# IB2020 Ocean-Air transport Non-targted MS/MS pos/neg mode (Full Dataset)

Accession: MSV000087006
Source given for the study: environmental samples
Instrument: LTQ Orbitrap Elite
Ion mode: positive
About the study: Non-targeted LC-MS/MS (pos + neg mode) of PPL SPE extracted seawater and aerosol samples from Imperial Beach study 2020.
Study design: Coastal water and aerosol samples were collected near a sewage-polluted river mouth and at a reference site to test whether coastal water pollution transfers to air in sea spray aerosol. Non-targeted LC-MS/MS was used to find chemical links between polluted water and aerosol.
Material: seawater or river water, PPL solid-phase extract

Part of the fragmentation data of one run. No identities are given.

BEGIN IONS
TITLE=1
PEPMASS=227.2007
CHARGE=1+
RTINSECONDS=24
227.2002 100
222.7713 1
209.1637 8
199.1112 2
199.0746 2
185.0968 1
171.1171 1
144.8394 1
100.1114 6
78.8730 1
56.9426 1
52.9397 1
END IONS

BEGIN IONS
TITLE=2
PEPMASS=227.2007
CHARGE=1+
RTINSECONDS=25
227.1988 100
217.2044 1
209.1643 8
207.9162 1
199.1109 3
199.0740 2
139.1839 1
125.9425 1
107.9741 1
100.1115 8
99.1200 1
86.9475 1
END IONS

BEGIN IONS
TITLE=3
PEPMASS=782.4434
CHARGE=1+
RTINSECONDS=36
432.6920 13
430.6965 11
374.7334 25
372.7366 27
370.7386 9
316.7751 19
314.7783 33
312.7816 12
258.8170 40
256.8199 100
254.8231 58
200.8589 8
198.8614 28
196.8645 23
138.9063 5
82.9443 7
80.9473 24
END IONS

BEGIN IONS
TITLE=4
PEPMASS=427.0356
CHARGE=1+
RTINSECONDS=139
427.0346 100
409.1206 3
300.1302 5
299.1225 13
285.1076 6
283.1275 3
271.1279 31
269.1123 75
257.0760 4
244.0804 4
241.1171 3
END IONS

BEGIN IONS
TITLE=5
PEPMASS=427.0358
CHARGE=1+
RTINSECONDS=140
427.0348 100
300.1305 5
299.1227 12
285.1071 5
283.1280 3
271.1279 30
269.1124 69
257.0757 3
244.0809 4
241.1174 3
END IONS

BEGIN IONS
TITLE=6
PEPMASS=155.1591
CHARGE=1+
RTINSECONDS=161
155.1586 100
121.0976 75
92.0600 29
91.0538 17
END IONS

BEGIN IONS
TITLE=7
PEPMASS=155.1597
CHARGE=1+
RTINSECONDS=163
155.1586 100
121.0976 73
92.0600 27
91.0538 16
END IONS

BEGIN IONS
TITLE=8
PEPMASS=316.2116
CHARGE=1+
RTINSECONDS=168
316.2134 100
184.1691 4
128.1064 4
123.1163 23
102.0908 86
END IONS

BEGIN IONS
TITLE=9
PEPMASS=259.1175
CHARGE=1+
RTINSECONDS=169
185.0806 6
167.0697 47
157.0854 8
139.0748 100
121.0643 19
111.0799 7
93.0694 9
END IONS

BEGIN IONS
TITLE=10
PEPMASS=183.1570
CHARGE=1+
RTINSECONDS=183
183.1569 8
165.1461 100
END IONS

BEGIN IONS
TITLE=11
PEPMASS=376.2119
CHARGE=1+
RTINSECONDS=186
376.2104 100
359.1581 49
359.1233 51
349.1387 10
345.1403 11
341.1104 13
333.1412 15
331.1629 16
331.1245 33
331.0885 20
317.1098 15
317.0743 18
315.1282 9
313.1084 22
303.1288 11
289.0796 10
285.1133 18
269.1167 10
END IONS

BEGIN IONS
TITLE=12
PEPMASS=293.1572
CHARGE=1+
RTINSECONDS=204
293.1565 100
275.1467 5
172.1238 6
171.1204 86
END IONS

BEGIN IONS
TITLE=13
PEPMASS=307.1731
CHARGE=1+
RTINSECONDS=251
307.1727 74
186.1394 8
185.1361 100
END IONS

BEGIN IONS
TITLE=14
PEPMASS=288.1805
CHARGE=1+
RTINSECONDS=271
279.0216 44
270.1837 73
270.1523 38
270.1135 100
270.0757 51
264.0000 29
260.1290 54
260.0903 65
252.0927 42
246.1150 40
246.0772 30
244.1724 28
242.1197 89
242.0804 58
228.1036 50
212.1422 68
136.0751 27
END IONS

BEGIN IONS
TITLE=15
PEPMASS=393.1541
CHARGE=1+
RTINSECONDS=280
393.1494 100
375.1417 16
357.1313 6
347.1485 9
333.1332 4
331.1491 4
329.1734 4
329.1368 8
315.1219 6
311.1257 5
301.1417 6
287.1260 7
283.1315 6
273.1101 4
269.1163 4
257.1500 4
241.1209 4
239.1401 4
END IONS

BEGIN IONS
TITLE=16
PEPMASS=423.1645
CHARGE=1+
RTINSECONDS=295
423.1602 100
405.2005 5
405.1487 9
391.1376 4
387.1437 4
379.1751 6
377.1587 9
361.1604 6
359.1473 9
345.1356 4
341.1751 5
341.1380 5
331.1547 5
331.1195 4
327.1202 5
317.1383 5
313.1435 7
299.1285 6
END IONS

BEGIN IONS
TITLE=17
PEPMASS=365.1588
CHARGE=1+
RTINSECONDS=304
365.1549 100
347.1469 9
347.1091 2
329.1369 4
321.1307 2
319.1527 6
305.1372 3
301.1417 6
291.1234 2
287.1262 4
283.1330 2
273.1468 3
273.1114 2
259.1322 4
257.1529 2
255.1375 3
245.1162 2
241.1225 3
END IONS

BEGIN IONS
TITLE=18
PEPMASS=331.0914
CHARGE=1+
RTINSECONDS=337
331.0912 100
313.1792 21
313.1437 39
313.1082 12
303.1602 12
295.1126 34
285.1841 15
285.1481 40
285.1098 11
271.1311 29
267.1378 16
257.1523 16
257.1165 13
253.1204 11
243.1368 15
243.1014 9
239.1424 13
225.1269 13
END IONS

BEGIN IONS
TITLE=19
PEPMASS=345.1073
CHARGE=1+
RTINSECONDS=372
345.1026 100
327.1955 19
327.1568 64
327.1215 24
309.1273 47
299.1626 58
299.1270 17
285.1821 15
285.1469 39
285.1085 19
281.1527 29
271.1694 16
271.1305 13
267.1378 19
257.1524 22
257.1162 13
239.1417 16
215.1050 13
END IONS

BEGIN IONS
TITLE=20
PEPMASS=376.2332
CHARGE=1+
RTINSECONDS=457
358.2048 9
324.7308 5
308.8106 5
216.1085 5
210.1154 10
157.0740 4
140.0372 100
113.0593 24
86.0808 4
75.1008 4
75.0967 4
73.8951 4
73.0538 4
70.8803 4
66.0024 4
61.0285 4
59.9122 5
END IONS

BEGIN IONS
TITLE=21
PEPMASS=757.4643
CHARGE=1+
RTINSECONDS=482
757.4607 100
739.4536 25
722.9529 4
697.4398 71
683.2733 3
679.4282 24
661.4086 8
371.9913 3
295.6746 3
287.8855 3
275.8599 3
257.1485 4
150.8854 3
146.1201 3
END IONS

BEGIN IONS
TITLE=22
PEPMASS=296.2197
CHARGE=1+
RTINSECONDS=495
296.2200 100
294.0483 8
254.1248 7
221.1174 9
176.8121 7
151.1112 6
133.1415 6
111.9526 6
92.0260 45
86.9423 6
70.0693 6
59.0378 5
END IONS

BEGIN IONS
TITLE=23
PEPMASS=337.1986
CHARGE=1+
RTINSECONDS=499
337.1984 100
319.1673 1
309.1856 1
305.1748 1
301.1783 1
301.1421 1
277.1423 1
259.1704 1
253.1228 1
252.9003 1
241.1221 1
211.1126 1
199.1123 1
171.1163 1
167.9124 1
149.0948 1
133.1002 1
95.0847 1
END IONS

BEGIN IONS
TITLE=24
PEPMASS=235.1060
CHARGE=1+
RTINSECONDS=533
235.1055 100
152.0418 2
151.0386 51
111.0532 20
END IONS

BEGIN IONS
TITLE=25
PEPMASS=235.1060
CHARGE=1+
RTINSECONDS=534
235.1054 100
151.0385 47
111.0531 18
END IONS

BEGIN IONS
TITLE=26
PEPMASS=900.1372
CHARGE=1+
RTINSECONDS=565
738.2588 6
736.2425 9
610.3494 8
608.3333 10
576.3905 10
574.3706 85
573.3580 5
572.3553 100
494.3094 9
440.2615 5
400.2307 12
360.1994 6
320.1693 5
190.1070 6
184.0723 10
132.1010 9
END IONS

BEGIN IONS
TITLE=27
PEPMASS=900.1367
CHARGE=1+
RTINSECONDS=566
738.2552 8
736.2473 10
700.2606 4
610.3476 9
608.3340 11
576.3873 8
574.3713 90
573.3602 5
572.3555 100
494.3063 5
400.2329 5
387.2243 4
320.1685 6
264.1438 5
190.1074 9
184.0727 9
132.1015 7
END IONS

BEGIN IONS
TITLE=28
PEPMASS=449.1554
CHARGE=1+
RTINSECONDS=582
449.1543 18
444.1486 91
431.9959 5
426.1380 100
421.1325 89
408.1265 14
403.1206 18
383.0975 7
365.0829 5
155.0101 4
END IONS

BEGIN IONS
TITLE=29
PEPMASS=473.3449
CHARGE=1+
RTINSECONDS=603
473.3423 100
473.2852 12
END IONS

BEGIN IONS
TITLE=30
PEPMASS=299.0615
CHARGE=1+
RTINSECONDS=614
284.1208 47
281.1893 100
263.1790 85
253.1930 50
253.1578 90
253.1218 68
243.1382 47
239.1801 58
239.1436 79
225.1263 72
199.1485 49
173.0963 66
171.1168 77
159.0798 44
158.1880 41
119.0251 48
113.9528 50
76.9418 41
END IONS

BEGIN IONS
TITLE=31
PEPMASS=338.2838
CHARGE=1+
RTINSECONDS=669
338.2830 100
321.3125 2
303.3031 2
177.1638 1
163.1476 1
149.1318 1
135.1164 1
121.1012 1
114.0911 1
111.1159 1
109.1004 1
97.1007 1
95.0851 1
83.0851 1
81.0696 1
69.0696 1
END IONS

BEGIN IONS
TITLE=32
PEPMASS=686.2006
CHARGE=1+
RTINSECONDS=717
420.9940 10
361.0248 100
360.0274 54
359.0268 88
357.0664 28
356.0691 14
355.0684 26
301.0573 10
300.0649 11
299.0601 16
285.0086 11
241.0905 13
240.0944 13
239.0940 49
225.0421 23
221.0835 9
167.0547 36
91.0567 46
END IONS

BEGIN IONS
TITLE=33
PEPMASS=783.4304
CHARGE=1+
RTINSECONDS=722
783.4250 43
556.2214 21
555.2183 100
329.0262 5
273.1786 9
270.9847 11
END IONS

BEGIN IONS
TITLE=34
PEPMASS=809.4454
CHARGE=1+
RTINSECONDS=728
809.4404 78
581.2335 60
555.2185 100
329.0258 7
299.1927 7
273.1765 7
270.9849 17
END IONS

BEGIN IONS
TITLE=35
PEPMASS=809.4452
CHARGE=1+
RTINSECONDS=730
809.4406 69
582.2299 4
581.2335 63
556.2179 5
555.2181 100
329.0264 10
299.1936 10
288.9965 5
273.1786 8
270.9843 15
END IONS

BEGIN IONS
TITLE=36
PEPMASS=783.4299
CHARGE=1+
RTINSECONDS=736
783.4260 44
556.2218 23
555.2184 100
329.0263 5
273.1790 10
270.9848 10
END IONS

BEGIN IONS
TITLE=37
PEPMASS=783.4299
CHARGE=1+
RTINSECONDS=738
783.4264 35
556.2216 20
555.2186 100
329.0264 7
273.1792 10
270.9850 11
END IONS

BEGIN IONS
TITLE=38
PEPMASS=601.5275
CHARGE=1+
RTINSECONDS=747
601.5303 100
416.2553 6
361.2244 6
322.8151 8
271.9598 5
201.1538 5
199.9199 8
186.1766 6
178.9056 7
133.0851 15
128.0734 6
101.0170 5
94.9902 5
89.0589 10
68.0699 6
62.9168 5
END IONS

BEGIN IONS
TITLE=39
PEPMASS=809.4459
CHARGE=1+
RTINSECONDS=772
809.4415 85
801.8983 4
742.1637 4
696.8248 5
581.2338 81
555.2175 100
479.6880 5
329.0256 8
299.1941 15
288.9949 4
273.1800 7
270.9841 19
215.2216 4
209.9953 5
156.0816 4
100.9675 6
END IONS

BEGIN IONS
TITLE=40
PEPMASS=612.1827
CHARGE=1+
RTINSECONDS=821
420.9913 17
375.0767 20
373.0783 12
357.0664 100
356.0687 33
355.0684 57
305.0187 11
303.0204 13
301.0578 31
300.0601 15
299.0602 39
287.0089 14
285.0078 19
241.0911 25
240.0945 19
239.0938 56
167.0545 28
91.0567 40
END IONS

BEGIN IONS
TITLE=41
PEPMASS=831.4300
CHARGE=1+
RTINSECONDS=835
831.4279 64
603.2180 64
555.2181 100
329.0251 9
321.1790 13
281.9711 4
273.1785 7
270.9845 19
198.9738 5
END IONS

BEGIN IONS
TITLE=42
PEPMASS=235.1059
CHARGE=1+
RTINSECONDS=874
235.1051 100
217.1202 4
217.0851 2
207.1005 2
207.0526 2
193.1208 2
189.1264 4
189.0905 3
179.1060 3
175.1115 3
175.0748 2
151.0746 2
151.0383 48
111.0531 17
END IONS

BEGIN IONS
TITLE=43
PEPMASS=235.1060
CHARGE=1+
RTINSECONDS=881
235.1064 100
217.1224 4
217.0858 3
207.0538 3
206.9708 2
189.1280 3
189.0904 2
188.9601 3
179.1068 3
175.1115 3
175.0752 3
161.0961 2
151.0383 50
111.0529 17
END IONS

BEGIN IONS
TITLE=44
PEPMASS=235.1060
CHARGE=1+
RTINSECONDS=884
235.1061 100
217.1214 5
217.0857 3
207.0534 4
189.1269 3
189.0909 3
188.9600 2
179.1067 2
175.1114 3
175.0750 3
151.0385 51
111.0532 16
END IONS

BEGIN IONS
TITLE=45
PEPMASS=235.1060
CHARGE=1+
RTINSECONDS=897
235.1059 100
217.1223 4
217.0863 3
207.0532 3
206.9713 2
193.0849 2
189.1271 3
189.0910 3
188.9599 3
179.1065 3
175.0747 3
161.0965 2
151.0746 2
151.0383 46
147.0798 2
115.0365 3
111.0531 18
END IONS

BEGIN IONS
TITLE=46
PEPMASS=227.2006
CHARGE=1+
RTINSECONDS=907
227.1986 100
209.1643 16
209.0949 4
199.1103 4
196.7645 1
185.0944 2
167.0704 2
153.9770 2
152.0266 2
141.8533 2
118.0872 1
102.8929 2
100.1116 16
75.0581 1
62.9741 2
53.9264 2
50.0099 2
END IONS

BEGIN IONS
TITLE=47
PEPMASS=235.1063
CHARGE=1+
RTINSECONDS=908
235.1057 100
217.1223 5
217.0855 4
213.1215 2
207.1016 5
191.1068 3
189.1271 5
189.0907 4
179.1058 7
175.1482 3
175.1116 4
175.0757 7
161.1321 3
161.0959 4
151.0745 3
151.0384 48
111.0530 16
70.0306 2
END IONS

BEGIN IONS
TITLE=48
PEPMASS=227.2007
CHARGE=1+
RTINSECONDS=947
227.1990 100
209.1640 13
209.0951 1
199.1106 2
182.8458 1
174.1469 1
167.0332 1
141.1172 1
131.9735 1
114.0899 1
100.1115 7
68.9327 1
61.0850 1
END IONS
